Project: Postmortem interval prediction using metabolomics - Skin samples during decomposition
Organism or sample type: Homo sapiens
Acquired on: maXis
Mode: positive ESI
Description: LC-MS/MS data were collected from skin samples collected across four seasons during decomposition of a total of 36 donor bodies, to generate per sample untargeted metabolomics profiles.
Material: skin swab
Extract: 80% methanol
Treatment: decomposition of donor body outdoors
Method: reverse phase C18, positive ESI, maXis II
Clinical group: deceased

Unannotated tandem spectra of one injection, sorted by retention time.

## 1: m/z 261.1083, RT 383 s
> 163.150 = 9
> 164.115 = 8
> 179.182 = 6
> 217.145 = 6
> 261.107 = 100

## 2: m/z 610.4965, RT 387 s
> 89.050 = 14
> 172.142 = 14
> 221.128 = 13
> 227.123 = 13
> 241.220 = 14
> 247.221 = 18
> 279.233 = 42
> 280.232 = 15
> 297.243 = 100
> 311.252 = 21
> 319.221 = 23
> 337.102 = 18
> 369.205 = 14
> 429.376 = 13
> 607.369 = 14
> 607.390 = 16
> 607.891 = 15
> 608.389 = 22

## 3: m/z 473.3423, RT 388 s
> 89.066 = 11
> 111.108 = 6
> 133.087 = 38
> 151.113 = 7
> 163.099 = 7
> 177.112 = 20
> 221.130 = 14
> 315.286 = 7
> 320.163 = 7
> 371.209 = 7
> 373.196 = 8
> 422.246 = 7
> 429.250 = 7
> 441.333 = 8
> 456.379 = 13
> 457.335 = 6
> 464.339 = 9
> 473.342 = 100

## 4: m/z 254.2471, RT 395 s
> 95.083 = 3
> 97.062 = 3
> 107.091 = 2
> 109.106 = 2
> 114.098 = 2
> 115.116 = 2
> 121.100 = 2
> 135.108 = 2
> 153.126 = 2
> 163.153 = 2
> 167.149 = 2
> 212.194 = 2
> 219.138 = 2
> 219.215 = 12
> 220.212 = 2
> 237.198 = 6
> 237.223 = 12
> 254.245 = 100

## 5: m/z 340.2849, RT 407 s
> 97.103 = 13
> 105.068 = 13
> 107.091 = 14
> 108.092 = 15
> 123.079 = 14
> 142.164 = 12
> 163.069 = 39
> 170.098 = 16
> 172.122 = 16
> 182.190 = 13
> 196.218 = 14
> 236.223 = 12
> 263.189 = 13
> 280.269 = 27
> 281.272 = 15
> 298.271 = 100
> 299.283 = 28
> 323.284 = 16

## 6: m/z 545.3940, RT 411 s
> 135.083 = 38
> 150.139 = 52
> 193.152 = 51
> 251.192 = 34
> 285.059 = 40
> 285.099 = 40
> 287.152 = 42
> 302.164 = 40
> 303.142 = 51
> 335.208 = 47
> 337.105 = 68
> 347.203 = 37
> 388.288 = 34
> 449.313 = 35
> 487.360 = 100
> 488.365 = 51
> 543.312 = 51
> 543.393 = 48

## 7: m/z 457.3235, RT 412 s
> 112.077 = 2
> 127.115 = 3
> 142.089 = 3
> 154.095 = 3
> 191.127 = 3
> 259.176 = 2
> 263.234 = 3
> 301.177 = 3
> 358.237 = 2
> 358.301 = 3
> 395.300 = 2
> 437.302 = 2
> 438.351 = 8
> 439.346 = 4
> 441.251 = 2
> 455.294 = 3
> 455.356 = 4
> 457.321 = 100

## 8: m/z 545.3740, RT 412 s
> 90.067 = 43
> 126.134 = 47
> 141.090 = 47
> 166.122 = 42
> 184.064 = 41
> 227.123 = 46
> 233.090 = 51
> 254.155 = 42
> 254.247 = 59
> 267.104 = 58
> 318.232 = 53
> 337.088 = 92
> 369.257 = 44
> 387.233 = 51
> 413.211 = 45
> 431.234 = 44
> 487.355 = 100
> 524.315 = 48

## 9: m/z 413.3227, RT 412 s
> 128.061 = 84
> 131.076 = 77
> 133.107 = 72
> 141.094 = 67
> 189.096 = 65
> 195.158 = 79
> 201.169 = 73
> 223.152 = 69
> 251.226 = 69
> 272.209 = 81
> 283.182 = 88
> 309.216 = 68
> 331.790 = 96
> 367.351 = 87
> 367.402 = 71
> 369.310 = 100
> 377.334 = 81
> 411.349 = 96

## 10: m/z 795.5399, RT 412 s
> 143.034 = 3
> 159.086 = 3
> 171.051 = 4
> 194.078 = 3
> 244.176 = 3
> 277.211 = 3
> 335.249 = 4
> 355.280 = 5
> 383.229 = 3
> 400.326 = 4
> 452.161 = 3
> 479.308 = 3
> 483.940 = 4
> 511.262 = 3
> 792.595 = 4
> 793.306 = 4
> 793.471 = 7
> 795.540 = 100

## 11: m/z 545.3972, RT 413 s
> 110.107 = 4
> 191.093 = 4
> 233.071 = 4
> 271.249 = 4
> 305.121 = 3
> 337.058 = 4
> 337.104 = 4
> 365.252 = 4
> 385.294 = 3
> 451.315 = 3
> 465.340 = 4
> 526.396 = 3
> 528.309 = 3
> 528.400 = 3
> 542.479 = 4
> 543.357 = 4
> 543.386 = 4
> 545.398 = 100

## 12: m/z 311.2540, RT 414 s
> 97.105 = 38
> 105.000 = 46
> 119.083 = 41
> 169.163 = 43
> 171.129 = 33
> 179.135 = 49
> 185.035 = 40
> 208.009 = 45
> 209.122 = 32
> 224.966 = 30
> 277.224 = 33
> 291.184 = 27
> 293.127 = 53
> 293.214 = 100
> 294.255 = 35
> 295.272 = 28
> 296.163 = 52
> 309.310 = 41

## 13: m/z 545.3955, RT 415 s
> 89.064 = 4
> 142.131 = 5
> 195.131 = 4
> 227.092 = 4
> 233.068 = 6
> 263.028 = 4
> 271.194 = 5
> 309.211 = 4
> 316.212 = 4
> 319.106 = 4
> 333.190 = 5
> 337.115 = 11
> 375.177 = 6
> 376.102 = 4
> 433.247 = 5
> 487.298 = 7
> 542.416 = 5
> 545.401 = 100

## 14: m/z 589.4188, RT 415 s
> 139.106 = 5
> 143.094 = 5
> 179.067 = 5
> 193.156 = 5
> 205.109 = 4
> 227.154 = 6
> 247.241 = 5
> 259.176 = 4
> 285.029 = 5
> 293.208 = 5
> 303.244 = 4
> 337.100 = 5
> 367.188 = 5
> 409.330 = 11
> 531.355 = 5
> 586.428 = 5
> 587.447 = 5
> 589.420 = 100

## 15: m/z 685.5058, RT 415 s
> 89.064 = 30
> 133.079 = 25
> 177.116 = 18
> 178.111 = 17
> 227.123 = 34
> 249.155 = 24
> 333.311 = 18
> 335.128 = 18
> 355.205 = 18
> 355.279 = 100
> 356.244 = 27
> 356.276 = 27
> 365.230 = 19
> 463.353 = 21
> 485.318 = 17
> 503.302 = 26
> 504.309 = 18
> 683.412 = 17

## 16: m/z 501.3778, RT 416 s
> 117.088 = 2
> 122.104 = 2
> 135.090 = 3
> 140.057 = 3
> 187.103 = 3
> 214.094 = 2
> 226.132 = 3
> 290.250 = 3
> 303.222 = 3
> 308.291 = 3
> 317.200 = 2
> 319.124 = 3
> 330.272 = 2
> 408.262 = 3
> 466.300 = 3
> 487.285 = 3
> 499.359 = 4
> 501.372 = 100

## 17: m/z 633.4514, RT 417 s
> 127.014 = 3
> 195.106 = 3
> 307.156 = 4
> 311.256 = 40
> 312.256 = 3
> 315.184 = 3
> 337.040 = 5
> 337.104 = 8
> 338.233 = 3
> 347.260 = 9
> 348.244 = 4
> 355.283 = 3
> 450.334 = 3
> 480.245 = 3
> 631.324 = 4
> 631.382 = 3
> 631.432 = 5
> 633.448 = 100

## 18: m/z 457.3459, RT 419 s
> 85.105 = 4
> 95.072 = 3
> 95.088 = 4
> 177.128 = 4
> 211.132 = 4
> 211.204 = 33
> 212.215 = 6
> 229.172 = 4
> 229.213 = 19
> 230.219 = 9
> 247.223 = 6
> 395.202 = 4
> 411.284 = 4
> 423.295 = 4
> 440.349 = 4
> 442.320 = 4
> 455.303 = 5
> 457.347 = 100

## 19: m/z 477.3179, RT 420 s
> 133.082 = 64
> 174.134 = 26
> 197.074 = 53
> 223.198 = 26
> 227.232 = 27
> 233.015 = 27
> 261.148 = 39
> 267.211 = 29
> 275.253 = 30
> 279.249 = 28
> 283.172 = 33
> 285.178 = 41
> 429.316 = 43
> 457.335 = 42
> 458.337 = 33
> 461.322 = 41
> 475.305 = 39
> 477.321 = 100

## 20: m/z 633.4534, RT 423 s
> 317.173 = 2
> 317.198 = 2
> 319.223 = 2
> 337.099 = 12
> 338.116 = 3
> 339.106 = 3
> 365.137 = 3
> 443.272 = 2
> 554.308 = 2
> 613.511 = 2
> 630.162 = 2
> 630.225 = 3
> 630.408 = 3
> 630.485 = 3
> 631.239 = 5
> 631.410 = 7
> 631.446 = 4
> 633.452 = 100

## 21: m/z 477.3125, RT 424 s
> 133.087 = 14
> 173.079 = 9
> 179.106 = 10
> 183.091 = 20
> 184.105 = 13
> 232.187 = 10
> 247.112 = 9
> 248.140 = 13
> 249.146 = 16
> 317.206 = 12
> 335.217 = 43
> 336.180 = 9
> 353.270 = 10
> 415.250 = 9
> 435.287 = 9
> 457.352 = 19
> 461.327 = 10
> 477.315 = 100

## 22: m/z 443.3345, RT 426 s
> 161.088 = 29
> 173.098 = 40
> 183.124 = 29
> 183.144 = 33
> 184.112 = 28
> 185.124 = 37
> 219.219 = 28
> 226.158 = 36
> 267.219 = 32
> 321.114 = 28
> 359.343 = 38
> 407.303 = 43
> 409.342 = 57
> 425.321 = 29
> 426.334 = 31
> 427.352 = 100
> 428.364 = 30
> 441.361 = 30

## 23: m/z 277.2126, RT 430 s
> 107.063 = 3
> 109.100 = 3
> 123.109 = 4
> 179.129 = 4
> 191.078 = 3
> 231.021 = 3
> 231.213 = 3
> 261.203 = 2
> 277.210 = 100

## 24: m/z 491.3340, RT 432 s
> 93.074 = 9
> 105.028 = 8
> 141.158 = 8
> 161.130 = 8
> 175.156 = 8
> 179.123 = 10
> 209.014 = 8
> 211.093 = 61
> 235.135 = 12
> 279.221 = 8
> 293.212 = 8
> 319.244 = 8
> 417.274 = 8
> 439.173 = 8
> 488.371 = 10
> 489.311 = 16
> 489.352 = 9
> 491.334 = 100

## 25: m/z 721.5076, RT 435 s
> 197.052 = 10
> 279.202 = 13
> 282.282 = 14
> 284.296 = 14
> 330.196 = 11
> 337.099 = 25
> 387.202 = 11
> 405.248 = 15
> 413.203 = 11
> 421.319 = 14
> 421.364 = 14
> 479.232 = 11
> 514.729 = 14
> 701.562 = 12
> 718.447 = 15
> 719.403 = 24
> 719.460 = 13
> 721.508 = 100

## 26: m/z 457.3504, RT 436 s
> 121.062 = 3
> 123.107 = 3
> 161.124 = 4
> 183.089 = 4
> 203.143 = 6
> 207.160 = 3
> 213.113 = 4
> 233.034 = 3
> 257.215 = 3
> 271.160 = 5
> 395.326 = 11
> 401.353 = 5
> 421.339 = 3
> 439.304 = 3
> 439.337 = 5
> 455.289 = 6
> 455.342 = 5
> 457.348 = 100

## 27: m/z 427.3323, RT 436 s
> 99.086 = 39
> 107.075 = 36
> 173.117 = 35
> 179.174 = 34
> 191.113 = 35
> 196.178 = 39
> 245.057 = 37
> 247.231 = 42
> 273.215 = 37
> 283.243 = 41
> 299.219 = 34
> 381.306 = 100
> 409.306 = 65
> 409.340 = 83
> 410.302 = 35
> 411.334 = 58
> 411.363 = 51
> 425.326 = 47

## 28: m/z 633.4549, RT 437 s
> 128.043 = 3
> 163.116 = 3
> 213.129 = 4
> 239.149 = 3
> 244.909 = 3
> 247.188 = 4
> 277.132 = 3
> 281.128 = 3
> 318.202 = 3
> 337.098 = 9
> 451.230 = 3
> 475.320 = 4
> 557.377 = 4
> 613.445 = 5
> 630.429 = 4
> 631.378 = 12
> 631.414 = 14
> 633.450 = 100

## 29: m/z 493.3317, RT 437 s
> 152.151 = 6
> 159.118 = 5
> 177.027 = 6
> 199.073 = 5
> 214.185 = 6
> 219.181 = 5
> 263.154 = 4
> 295.236 = 5
> 345.243 = 5
> 362.249 = 6
> 384.301 = 4
> 413.328 = 8
> 430.312 = 5
> 445.359 = 7
> 463.284 = 4
> 473.326 = 4
> 491.336 = 9
> 493.331 = 100

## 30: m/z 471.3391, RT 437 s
> 143.104 = 16
> 161.129 = 15
> 189.115 = 16
> 199.129 = 13
> 213.154 = 13
> 229.042 = 14
> 261.104 = 14
> 298.269 = 17
> 298.285 = 18
> 328.298 = 15
> 365.319 = 15
> 411.342 = 25
> 419.329 = 14
> 445.339 = 15
> 455.318 = 17
> 468.439 = 13
> 469.447 = 16
> 471.336 = 100
